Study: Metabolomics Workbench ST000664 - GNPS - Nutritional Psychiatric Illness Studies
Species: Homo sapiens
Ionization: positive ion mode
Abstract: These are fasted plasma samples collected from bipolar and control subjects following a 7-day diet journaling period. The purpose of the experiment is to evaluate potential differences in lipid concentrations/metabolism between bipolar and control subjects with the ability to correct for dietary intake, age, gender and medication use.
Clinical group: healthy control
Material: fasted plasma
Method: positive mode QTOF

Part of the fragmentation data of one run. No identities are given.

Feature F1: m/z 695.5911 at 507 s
m/z (Th)	rel_int
695.584	999
678.519	23
580.534	625
408.250	24
59.063	182

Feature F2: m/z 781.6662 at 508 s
m/z (Th)	rel_int
781.658	999
779.139	42
722.555	22
722.525	22
722.491	47
721.507	22
619.525	24
598.485	51
184.072	44
59.064	67

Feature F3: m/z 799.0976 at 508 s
m/z (Th)	rel_int
799.096	229
782.564	162
781.081	32
778.568	28
760.587	32
605.075	319
587.055	135
411.045	999
217.017	565
184.071	138

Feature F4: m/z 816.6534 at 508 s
m/z (Th)	rel_int
814.079	58
798.687	106
758.566	74
185.077	259
184.074	999
125.000	34

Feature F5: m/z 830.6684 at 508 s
m/z (Th)	rel_int
823.664	999
821.695	130
816.717	118
778.595	130
772.603	207
764.596	199
668.651	107
654.610	169
640.583	157
184.075	439

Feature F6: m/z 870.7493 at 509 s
m/z (Th)	rel_int
870.741	999
838.688	33
837.669	52
835.690	31
812.611	506
810.652	40
794.683	145
632.630	47
184.072	75
59.063	36

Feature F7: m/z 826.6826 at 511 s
m/z (Th)	rel_int
816.702	64
815.692	999
808.700	73
778.603	254
768.580	22
767.599	30
654.612	107
646.646	22
493.386	30
184.073	326

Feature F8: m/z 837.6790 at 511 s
m/z (Th)	rel_int
837.677	999
834.983	7
778.605	249
654.613	121

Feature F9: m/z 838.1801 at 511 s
m/z (Th)	rel_int
838.180	147
779.608	471
778.604	999
655.612	184
654.614	660
644.600	50
644.574	23

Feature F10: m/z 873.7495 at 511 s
m/z (Th)	rel_int
873.740	161
815.696	999
184.073	162

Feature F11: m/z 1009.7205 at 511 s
m/z (Th)	rel_int
1009.717	210
815.695	999
184.073	123

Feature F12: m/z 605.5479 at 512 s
m/z (Th)	rel_int
605.549	999
587.599	196
575.588	80
283.280	58
282.280	85
265.272	440
264.268	544
250.254	58
236.240	70
217.019	83

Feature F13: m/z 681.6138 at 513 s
m/z (Th)	rel_int
605.601	188
576.504	999
575.502	121
410.334	83
408.319	741
407.314	448
384.320	462
383.315	321
382.303	91
59.063	796

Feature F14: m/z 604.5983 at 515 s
m/z (Th)	rel_int
604.600	999
586.588	84
574.591	17
282.279	38
264.269	253
254.247	19
252.270	21
250.254	23
236.237	147
217.019	14

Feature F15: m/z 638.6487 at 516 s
m/z (Th)	rel_int
638.643	999
621.314	80
621.294	42
620.631	97
620.610	54
603.533	376
341.303	64
339.291	282
337.278	28
59.063	100

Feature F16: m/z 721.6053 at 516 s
m/z (Th)	rel_int
721.603	999
719.297	5
661.509	8
622.616	6
604.602	23
580.525	15
59.063	189

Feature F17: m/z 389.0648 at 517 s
m/z (Th)	rel_int
389.065	68
371.053	207
195.036	999
152.990	20
134.979	41
116.968	264

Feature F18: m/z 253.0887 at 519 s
m/z (Th)	rel_int
253.092	93
195.037	999
152.988	29
134.979	63
116.969	680
114.953	26
88.938	27
59.063	501

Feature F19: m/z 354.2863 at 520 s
m/z (Th)	rel_int
354.285	999
337.304	65
319.270	63
233.981	251
232.985	99
175.135	267
163.136	119
103.078	371
89.057	38
59.051	104

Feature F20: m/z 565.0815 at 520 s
m/z (Th)	rel_int
565.083	100
371.054	999
353.043	35
329.007	125
310.997	44
268.950	35
195.036	240
116.968	27

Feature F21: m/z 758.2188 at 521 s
m/z (Th)	rel_int
758.211	999
756.134	19
503.104	121
429.090	89
415.041	54
355.073	61
341.017	77
281.051	133
184.073	228
147.069	18

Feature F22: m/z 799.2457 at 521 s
m/z (Th)	rel_int
799.246	787
782.574	42
782.537	28
781.065	36
605.077	294
587.058	136
411.045	999
217.019	557
184.072	86
59.062	70

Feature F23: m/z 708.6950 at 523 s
m/z (Th)	rel_int
708.695	999
691.558	51
691.490	17
603.540	43
579.530	25
575.496	18
574.478	16
410.328	36
407.318	14
59.063	115

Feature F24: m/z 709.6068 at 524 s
m/z (Th)	rel_int
709.609	999
692.499	44
691.300	87
651.652	21
648.640	126
633.540	83
60.061	13
59.063	345

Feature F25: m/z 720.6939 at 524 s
m/z (Th)	rel_int
720.697	999
718.412	31
718.364	12
644.645	45
644.613	29
579.580	18
579.535	120
369.354	34
184.074	50
59.063	130

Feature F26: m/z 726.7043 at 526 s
m/z (Th)	rel_int
726.704	999
709.613	79
668.642	83
668.584	57
667.497	89
650.627	71
543.492	60
523.471	58
495.432	122
59.064	95

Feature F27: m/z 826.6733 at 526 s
m/z (Th)	rel_int
826.668	999
815.697	152
808.693	39
801.696	23
778.612	33
778.591	25
767.599	29
766.612	32
646.638	25
184.074	147

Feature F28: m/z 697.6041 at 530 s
m/z (Th)	rel_int
697.604	999
680.567	75
582.546	18
370.355	365
369.352	263
312.227	26
311.220	49
294.217	31
293.210	51
59.063	189

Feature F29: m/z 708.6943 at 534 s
m/z (Th)	rel_int
708.693	999
632.634	44
575.495	30
547.458	39
519.438	63
491.408	56
437.360	51
411.348	59
409.332	50
59.063	104

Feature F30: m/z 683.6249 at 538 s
m/z (Th)	rel_int
578.518	999
577.512	166
550.488	112
524.476	156
438.370	93
410.333	892
409.330	583
386.350	159
384.319	464
383.313	337

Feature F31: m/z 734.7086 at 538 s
m/z (Th)	rel_int
734.705	999
674.628	256
635.638	174
601.515	202
573.489	584
545.461	342
491.412	242
463.377	466
437.359	865
184.074	194

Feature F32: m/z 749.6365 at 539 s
m/z (Th)	rel_int
749.635	999
689.571	7
650.643	69
632.632	211
614.617	24
433.351	18
432.342	11
282.280	11
264.268	46
59.063	128

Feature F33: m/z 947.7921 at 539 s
m/z (Th)	rel_int
947.789	999
944.811	13
887.602	32
865.705	9
862.581	27
519.374	11
519.352	10
503.370	382
59.062	19

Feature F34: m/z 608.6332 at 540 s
m/z (Th)	rel_int
608.631	999
590.619	306
340.357	89
286.311	38
268.299	247

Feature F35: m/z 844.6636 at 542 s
m/z (Th)	rel_int
786.595	317
650.637	23
632.630	47
195.036	999
185.077	30
184.074	294
116.969	53

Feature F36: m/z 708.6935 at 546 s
m/z (Th)	rel_int
708.693	999
632.628	51
603.542	47
575.501	91
549.486	246
437.362	63
435.345	211
411.346	116
409.332	79
59.063	126

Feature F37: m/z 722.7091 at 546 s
m/z (Th)	rel_int
722.710	999
705.501	19
646.644	50
589.514	25
575.505	13
477.394	13
437.363	13
425.360	31
423.352	18
59.063	135

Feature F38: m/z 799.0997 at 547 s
m/z (Th)	rel_int
799.102	255
605.076	335
587.065	63
411.046	999
393.038	35
217.018	599

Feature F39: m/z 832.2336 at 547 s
m/z (Th)	rel_int
832.237	999
773.498	75
600.508	36
520.447	37
429.082	77
415.035	45
355.071	313
281.053	102
221.082	54
184.074	53

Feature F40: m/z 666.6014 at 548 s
m/z (Th)	rel_int
666.610	610
648.651	999
634.648	41
630.645	92
280.290	46
279.287	91
278.283	81
266.274	50
265.272	100
264.271	98

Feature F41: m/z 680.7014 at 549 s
m/z (Th)	rel_int
680.701	999
663.451	285
645.571	81
645.547	57
607.392	105
551.325	92
495.268	66
369.351	351
367.334	44
59.063	130

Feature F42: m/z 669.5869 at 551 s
m/z (Th)	rel_int
669.581	999
624.646	75
370.357	173
59.063	235

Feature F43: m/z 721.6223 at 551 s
m/z (Th)	rel_int
721.615	999
719.123	40
622.641	358
604.659	46
580.526	67
451.220	133
365.319	54
354.368	25
268.299	58
59.063	115

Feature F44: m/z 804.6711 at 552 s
m/z (Th)	rel_int
804.677	999
745.482	59
621.489	23
621.472	34
603.526	23
601.512	28
575.503	132
573.487	86
531.402	24
184.072	108

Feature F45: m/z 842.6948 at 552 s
m/z (Th)	rel_int
842.689	999
825.715	11
825.690	18
787.062	9
784.580	125
782.567	15
625.517	12
195.038	19
184.076	33
100.109	11

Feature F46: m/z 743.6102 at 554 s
m/z (Th)	rel_int
743.605	999
708.543	15
708.500	30
708.478	30
685.467	30
661.558	58
403.318	23
184.074	15
59.062	87

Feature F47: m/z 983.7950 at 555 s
m/z (Th)	rel_int
983.794	999
789.628	35
789.590	34
503.413	81
445.367	544
430.376	61
429.371	991
253.094	32
195.036	41
165.092	31

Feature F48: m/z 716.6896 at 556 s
m/z (Th)	rel_int
716.689	999
59.063	541

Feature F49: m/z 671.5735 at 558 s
m/z (Th)	rel_int
671.571	868
640.629	74
636.606	324
636.577	121
369.350	999
367.337	68
360.350	38
303.235	89
257.222	47
161.132	46

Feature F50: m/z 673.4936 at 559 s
m/z (Th)	rel_int
638.612	999
371.352	21
370.341	48
358.339	161

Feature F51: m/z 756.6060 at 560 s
m/z (Th)	rel_int
756.602	999
714.599	9
696.585	323
636.540	9
524.464	8
415.314	19
397.290	21
355.252	43
337.240	158
184.073	22

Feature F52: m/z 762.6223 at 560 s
m/z (Th)	rel_int
745.630	67
680.617	999
601.517	176
573.485	271
547.471	66
545.453	156
519.439	137
491.408	303
465.391	529
463.376	177

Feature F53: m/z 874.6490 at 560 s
m/z (Th)	rel_int
874.648	928
680.619	999
217.018	466

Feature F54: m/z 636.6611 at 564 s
m/z (Th)	rel_int
636.662	999
618.653	311
368.390	78
286.309	36
268.301	197

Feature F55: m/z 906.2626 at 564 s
m/z (Th)	rel_int
906.253	999
503.107	17
429.087	197
355.071	118
341.017	41
295.100	21
281.050	37
221.085	27
184.075	14
59.063	15

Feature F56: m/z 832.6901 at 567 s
m/z (Th)	rel_int
832.697	999
815.671	99
603.532	59
601.516	103
577.515	42
575.501	154
573.484	109
549.486	118
523.470	133
521.453	255

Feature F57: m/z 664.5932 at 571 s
m/z (Th)	rel_int
647.547	53
646.647	55
370.354	999
369.352	676
367.341	122
296.232	184
295.227	277
278.222	74
277.217	107
161.133	48

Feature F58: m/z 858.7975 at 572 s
m/z (Th)	rel_int
841.684	410
601.514	84
599.500	254
585.452	77
575.499	550
573.485	135
549.487	999
547.470	735
313.273	64
195.036	98

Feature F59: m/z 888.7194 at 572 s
m/z (Th)	rel_int
871.733	999
853.718	63
615.495	600
601.521	117
591.499	194
589.481	453
577.513	305
575.500	333
573.480	69
277.216	83

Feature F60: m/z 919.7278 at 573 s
m/z (Th)	rel_int
919.731	999
902.768	16
884.774	162
859.578	17
837.698	18
604.525	41
603.533	34
602.520	81
601.518	31
600.513	18

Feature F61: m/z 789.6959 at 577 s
m/z (Th)	rel_int
772.653	413
578.524	651
577.513	266
576.505	442
550.489	999
549.490	461
544.447	240
522.457	393
516.413	415
184.074	736

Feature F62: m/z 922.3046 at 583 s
m/z (Th)	rel_int
922.303	999
886.783	41
606.563	47
604.534	118
371.118	68
370.120	62
369.123	75
295.104	72
281.051	42
221.089	72

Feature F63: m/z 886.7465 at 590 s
m/z (Th)	rel_int
886.745	999
869.715	258
851.706	30
613.476	57
603.530	29
599.499	30
577.516	522
575.500	888
573.483	36
313.275	27

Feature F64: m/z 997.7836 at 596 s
m/z (Th)	rel_int
487.433	22
445.365	86
429.371	999
196.039	103
195.036	467
184.075	22

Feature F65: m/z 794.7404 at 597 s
m/z (Th)	rel_int
577.509	809
576.506	459
549.479	940
548.472	675
523.461	463
521.448	999
520.442	798
497.447	728
496.443	769
495.434	643

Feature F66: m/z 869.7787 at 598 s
m/z (Th)	rel_int
852.713	999
598.490	387
596.475	658
576.506	520
574.490	533
572.475	469
550.491	992
549.487	638
548.476	634
547.471	398

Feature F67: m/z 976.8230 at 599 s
m/z (Th)	rel_int
976.827	999
973.492	18
916.663	26
782.564	176
662.485	44
661.446	25
610.444	43
598.494	21
574.476	20
100.116	39

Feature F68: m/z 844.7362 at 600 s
m/z (Th)	rel_int
844.732	690
827.706	762
809.697	165
601.514	283
599.499	884
573.484	693
571.469	440
549.485	543
547.468	999
545.454	496

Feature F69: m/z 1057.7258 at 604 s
m/z (Th)	rel_int
1057.727	620
899.748	124
899.704	321
877.719	151
875.724	233
875.695	133
863.711	209
863.681	97
849.709	69
195.036	999

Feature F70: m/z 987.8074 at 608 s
m/z (Th)	rel_int
987.808	999
970.854	6
943.835	8
927.680	35
902.732	261
825.692	76
237.086	19
195.040	8
116.111	9
59.063	46

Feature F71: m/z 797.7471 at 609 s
m/z (Th)	rel_int
580.527	332
552.498	639
551.495	658
550.491	304
526.478	274
525.478	368
524.467	868
523.463	999
522.457	492
497.445	390

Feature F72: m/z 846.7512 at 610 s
m/z (Th)	rel_int
846.748	639
829.724	444
811.713	83
603.531	150
601.514	825
575.499	939
573.483	925
549.483	999
547.468	872
263.238	117

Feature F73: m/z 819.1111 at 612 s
m/z (Th)	rel_int
801.702	201
575.501	429
573.485	521
551.501	749
547.475	350
546.448	186
545.453	999
523.475	572
521.457	964
519.439	621

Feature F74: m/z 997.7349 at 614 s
m/z (Th)	rel_int
997.744	770
938.723	28
937.730	44
877.717	21
195.037	999
116.969	48

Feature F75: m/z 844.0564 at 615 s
m/z (Th)	rel_int
577.513	665
573.475	334
571.474	999
563.499	421
549.488	910
547.465	505
544.540	552
535.472	685
523.482	578
184.075	345

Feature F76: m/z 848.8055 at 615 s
m/z (Th)	rel_int
831.732	305
603.523	336
577.508	541
576.505	458
575.494	999
574.489	770
551.493	725
550.489	648
549.480	523
548.474	318

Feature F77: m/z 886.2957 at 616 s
m/z (Th)	rel_int
886.291	999
877.723	188
868.750	142
867.830	362
613.890	360
598.493	75
590.525	78
581.834	638
564.504	265
563.498	113

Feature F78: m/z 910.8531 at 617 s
m/z (Th)	rel_int
893.757	533
892.844	938
625.515	367
623.504	195
613.519	212
611.504	265
601.512	239
599.499	160
589.518	999
563.500	291

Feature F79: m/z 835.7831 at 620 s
m/z (Th)	rel_int
578.521	407
576.506	732
575.501	334
564.505	367
562.490	999
561.487	489
550.490	313
538.490	737
537.487	431
536.474	423

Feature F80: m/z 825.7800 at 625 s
m/z (Th)	rel_int
580.525	425
579.525	458
578.519	202
553.509	239
552.498	861
551.494	999
550.490	483
526.479	328
525.478	528
524.474	332

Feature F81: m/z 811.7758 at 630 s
m/z (Th)	rel_int
566.522	220
565.522	101
552.504	449
551.501	190
538.490	999
537.487	512
524.475	174
523.471	110
510.455	45
184.074	43

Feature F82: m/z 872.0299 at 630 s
m/z (Th)	rel_int
603.528	625
599.502	142
591.525	372
589.513	931
577.513	999
575.501	760
574.593	258
573.493	131
565.516	514
563.499	936

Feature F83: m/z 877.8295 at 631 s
m/z (Th)	rel_int
860.767	274
604.529	804
603.526	926
602.523	453
580.529	599
579.525	787
578.517	999
577.511	928
576.507	501
575.501	144

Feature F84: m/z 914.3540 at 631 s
m/z (Th)	rel_int
896.872	33
895.864	65
614.895	25
613.889	185
612.884	444
611.878	765
610.872	999
609.867	896
608.860	83
592.535	36

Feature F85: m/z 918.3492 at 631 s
m/z (Th)	rel_int
918.347	844
614.896	184
613.889	999
612.885	184
611.880	27

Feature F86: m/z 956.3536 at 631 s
m/z (Th)	rel_int
956.353	999
938.876	12
762.592	15
614.902	21
613.893	109
612.884	35
602.530	15
575.499	9
100.113	26
59.064	49

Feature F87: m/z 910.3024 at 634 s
m/z (Th)	rel_int
910.296	999
867.741	65
611.882	64
610.874	115
609.867	97
608.857	126
607.849	174
606.844	132
605.839	130
577.512	77

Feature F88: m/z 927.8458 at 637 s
m/z (Th)	rel_int
910.790	702
654.551	412
628.535	597
627.532	267
626.520	468
625.517	218
606.552	999
605.548	540
604.536	217
578.520	251

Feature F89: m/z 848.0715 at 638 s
m/z (Th)	rel_int
603.520	131
577.503	292
576.505	338
575.503	999
574.592	175
574.482	334
551.493	313
550.494	182
549.489	716
547.463	136

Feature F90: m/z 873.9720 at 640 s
m/z (Th)	rel_int
856.742	516
600.503	787
599.501	446
578.518	269
577.517	365
576.505	999
575.502	766
574.590	277
574.497	283
573.487	292

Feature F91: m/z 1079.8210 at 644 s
m/z (Th)	rel_int
1079.816	999
195.036	944
184.073	29
116.968	37

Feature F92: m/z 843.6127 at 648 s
m/z (Th)	rel_int
843.622	223
785.585	76
587.543	50
369.351	31
195.036	999
116.968	48

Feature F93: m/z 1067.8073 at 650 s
m/z (Th)	rel_int
1067.805	999
909.784	268
895.778	103
895.743	38
884.791	53
883.803	46
883.766	47
606.559	33
195.036	476
184.074	40

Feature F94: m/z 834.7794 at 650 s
m/z (Th)	rel_int
834.786	673
817.766	102
589.555	108
577.511	66
575.499	267
563.534	124
561.522	999
549.474	81
537.523	652
535.507	144

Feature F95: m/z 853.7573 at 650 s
m/z (Th)	rel_int
608.567	38
580.536	999
579.533	679
552.505	709
551.502	465
239.236	20

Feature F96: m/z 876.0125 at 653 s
m/z (Th)	rel_int
858.773	99
858.742	81
604.536	76
603.526	70
602.516	999
601.516	456
578.521	812
577.518	593
576.509	980
575.499	491

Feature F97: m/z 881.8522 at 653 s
m/z (Th)	rel_int
608.561	937
607.556	950
606.552	456
582.543	574
581.539	728
580.531	999
579.525	878
578.521	450
577.516	95
552.505	138

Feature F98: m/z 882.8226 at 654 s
m/z (Th)	rel_int
882.819	999
609.564	114
608.561	160
607.551	101
606.552	33
583.545	59
582.541	106
581.535	135
580.529	148
579.525	93

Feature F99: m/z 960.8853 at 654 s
m/z (Th)	rel_int
960.871	999
943.804	273
737.641	565
673.515	93
645.525	64
441.377	29
415.353	28
100.113	40

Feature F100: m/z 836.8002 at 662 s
m/z (Th)	rel_int
836.801	514
819.775	139
591.568	43
577.517	144
565.554	61
563.538	999
551.503	53
549.492	26
537.520	526

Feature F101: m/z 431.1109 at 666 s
m/z (Th)	rel_int
431.113	76
237.084	999
195.036	697
134.980	33
116.969	133

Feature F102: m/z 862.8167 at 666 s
m/z (Th)	rel_int
862.811	999
845.793	162
605.552	64
591.570	74
589.552	751
577.518	244
575.506	116
565.552	339
563.538	506
561.524	61

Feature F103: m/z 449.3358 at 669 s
m/z (Th)	rel_int
449.336	999
414.288	69
389.120	202
364.047	87
255.094	91
253.093	72
238.999	88
195.038	307
116.968	102
59.063	973

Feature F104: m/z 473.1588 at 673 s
m/z (Th)	rel_int
473.155	155
413.268	26
279.088	82
237.082	999
195.036	794
134.978	41
116.967	129
59.062	25

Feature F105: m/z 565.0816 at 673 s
m/z (Th)	rel_int
565.084	115
371.054	999
329.008	115
310.995	54
268.948	33
195.037	257
116.967	25

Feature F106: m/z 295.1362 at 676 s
m/z (Th)	rel_int
295.136	48
237.083	999
195.035	922
152.989	26
134.979	52
116.968	490

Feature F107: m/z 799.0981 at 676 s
m/z (Th)	rel_int
799.097	158
605.075	265
587.065	26
411.046	999
393.032	24
217.018	605

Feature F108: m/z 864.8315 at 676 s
m/z (Th)	rel_int
864.826	814
847.805	143
619.601	38
605.560	20
593.583	55
591.569	999
579.533	63
577.518	207
565.552	826
563.539	280

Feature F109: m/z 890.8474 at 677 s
m/z (Th)	rel_int
890.848	999
873.826	143
645.621	77
619.610	42
617.582	495
603.533	140
593.582	473
591.568	910
589.555	164
575.499	87

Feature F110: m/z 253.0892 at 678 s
m/z (Th)	rel_int
253.089	137
195.036	999
152.990	32
134.979	78
116.969	686
114.953	25
88.938	31
59.064	420

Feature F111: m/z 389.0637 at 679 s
m/z (Th)	rel_int
389.064	66
371.053	225
195.036	999
152.989	23
134.980	37
116.969	258

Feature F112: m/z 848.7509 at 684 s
m/z (Th)	rel_int
831.715	60
790.637	40
603.559	39
603.528	194
577.520	477
575.500	999
551.501	277
549.488	572
263.237	34
195.036	92

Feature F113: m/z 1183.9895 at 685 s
m/z (Th)	rel_int
1183.986	999
503.416	24
445.367	280
430.379	38
429.372	852

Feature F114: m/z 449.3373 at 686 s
m/z (Th)	rel_int
449.336	999
361.026	35
318.975	55
255.095	95
254.091	49
197.042	54
196.044	80
195.038	197
116.968	47
59.063	820

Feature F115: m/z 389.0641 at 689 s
m/z (Th)	rel_int
389.065	71
371.053	216
195.036	999
152.990	22
134.979	35
116.969	262

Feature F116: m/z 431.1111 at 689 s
m/z (Th)	rel_int
431.110	135
237.083	999
195.036	655
152.987	21
134.978	28
116.968	150

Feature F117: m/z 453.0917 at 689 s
m/z (Th)	rel_int
453.092	316
259.065	999
217.017	251

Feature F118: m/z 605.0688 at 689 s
m/z (Th)	rel_int
561.025	23
411.046	909
217.017	999
195.036	20
